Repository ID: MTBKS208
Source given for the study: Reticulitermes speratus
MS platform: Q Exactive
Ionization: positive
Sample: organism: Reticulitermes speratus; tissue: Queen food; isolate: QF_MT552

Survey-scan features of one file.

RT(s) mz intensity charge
2584 489.8679 1.1e5 -
2584 552.8751 1.0e5 -
2584 393.0657 1.0e5 -
2584 528.9064 9.8e4 -
2584 537.8072 9.7e4 -
2584 587.9172 9.7e4 -
2584 526.8759 9.1e4 -
2584 481.8885 8.7e4 -
2584 631.9628 8.5e4 -
2584 466.8508 8.0e4 -
2584 467.8629 7.4e4 -
2584 488.8568 7.4e4 -
2584 449.8186 7.2e4 -
2584 424.8395 7.2e4 -
2584 509.8133 7.1e4 -
2584 630.7713 7.1e4 -
2584 478.7752 6.9e4 -
2584 412.7827 6.7e4 -
2584 420.9891 6.0e4 -
2584 629.9640 5.9e4 -
2584 613.9169 5.0e4 -
2584 401.2619 4.9e4 -
2584 406.2438 4.6e4 -
2586 304.2923 6.3e4 -
2586 762.6612 6.1e4 1
2588 569.8705 4.3e4 -
2592 609.5248 1.1e5 1
2592 670.6349 6.7e4 -
2594 812.6560 1.9e5 -
2596 304.1887 1.7e5 -
2596 464.2493 4.4e4 -
2598 287.2382 9.0e4 -
2598 325.1777 4.2e4 -
2600 690.6181 5.8e4 -
2600 304.3213 4.3e4 -
2602 304.3078 2.1e5 -
2602 304.1940 1.5e5 1
2602 287.2778 5.3e4 -
2604 513.8429 2.1e5 -
2605 750.6598 9.2e4 -
